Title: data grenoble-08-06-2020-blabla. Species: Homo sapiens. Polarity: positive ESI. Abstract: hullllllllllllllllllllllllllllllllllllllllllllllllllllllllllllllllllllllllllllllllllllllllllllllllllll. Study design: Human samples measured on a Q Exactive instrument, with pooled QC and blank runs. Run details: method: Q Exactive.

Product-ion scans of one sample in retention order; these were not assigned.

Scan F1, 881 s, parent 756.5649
|ProductMz|I(rel) [%]|
|---:|---:|
|60.0825|8|
|71.0747|5|
|86.0983|40|
|125.0018|21|
|146.9839|6|
|184.0760|100|
|756.5622|89|

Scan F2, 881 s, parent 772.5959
|ProductMz|I(rel) [%]|
|---:|---:|
|60.0825|8|
|71.0747|4|
|86.0983|38|
|125.0018|23|
|184.0760|100|
|772.5981|47|

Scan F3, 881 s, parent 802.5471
|ProductMz|I(rel) [%]|
|---:|---:|
|57.0715|5|
|67.0560|4|
|71.0748|5|
|71.0873|4|
|79.0561|4|
|81.0717|4|
|86.0983|25|
|91.0561|5|
|93.0716|3|
|95.0874|4|
|105.0716|2|
|125.0018|2|
|131.0875|2|
|146.9838|28|
|184.0759|6|
|313.2769|2|
|619.4760|3|
|802.5466|100|

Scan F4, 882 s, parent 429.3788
|ProductMz|I(rel) [%]|
|---:|---:|
|57.0716|13|
|69.0717|3|
|71.0873|7|
|81.0717|4|
|85.1032|4|
|95.0875|4|
|109.1030|2|
|135.0825|3|
|137.0983|5|
|149.0981|8|
|163.1141|9|
|165.0934|47|
|175.1138|3|
|177.0933|7|
|191.1095|7|
|205.1256|6|
|219.1403|2|
|429.3787|100|

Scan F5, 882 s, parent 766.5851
|ProductMz|I(rel) [%]|
|---:|---:|
|60.0824|9|
|71.0747|6|
|86.0983|47|
|98.9860|4|
|125.0018|28|
|146.9840|6|
|184.0760|100|
|625.5250|4|
|766.5804|78|

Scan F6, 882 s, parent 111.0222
|ProductMz|I(rel) [%]|
|---:|---:|
|87.0058|35|
|88.0061|100|
|95.0305|5|
|97.0114|73|
|99.0152|22|
|100.0131|7|
|106.0163|7|
|111.0221|33|

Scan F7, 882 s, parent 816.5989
|ProductMz|I(rel) [%]|
|---:|---:|
|55.0559|11|
|57.0353|3|
|57.0715|8|
|60.0825|7|
|67.0561|3|
|69.0717|11|
|71.0748|8|
|71.0873|5|
|83.0873|10|
|85.1031|3|
|86.0983|51|
|97.1031|8|
|98.9859|3|
|125.0019|19|
|146.9840|19|
|184.0760|80|
|185.0791|5|
|816.5918|100|

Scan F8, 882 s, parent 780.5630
|ProductMz|I(rel) [%]|
|---:|---:|
|57.0716|4|
|60.0825|6|
|67.0559|4|
|71.0748|5|
|81.0717|5|
|86.0983|41|
|95.0874|4|
|125.0018|21|
|146.9839|19|
|184.0760|80|
|780.5631|100|

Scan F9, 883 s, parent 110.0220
|ProductMz|I(rel) [%]|
|---:|---:|
|78.0006|9|
|87.0059|100|
|96.0112|16|
|110.0218|13|

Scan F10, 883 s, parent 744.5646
|ProductMz|I(rel) [%]|
|---:|---:|
|60.0824|8|
|71.0747|4|
|86.0983|37|
|125.0018|22|
|184.0760|100|
|744.5648|58|

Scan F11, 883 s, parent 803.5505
|ProductMz|I(rel) [%]|
|---:|---:|
|57.0715|4|
|60.0824|2|
|67.0560|5|
|71.0747|5|
|71.0872|3|
|81.0716|3|
|83.0872|2|
|86.0982|30|
|87.1015|3|
|91.0562|4|
|95.0873|4|
|125.0018|6|
|146.9839|28|
|184.0761|23|
|185.0797|2|
|313.2773|2|
|620.4780|3|
|803.5489|100|

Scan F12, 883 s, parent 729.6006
|ProductMz|I(rel) [%]|
|---:|---:|
|60.0825|9|
|71.0747|4|
|86.0983|36|
|125.0018|23|
|184.0760|100|
|729.6007|58|
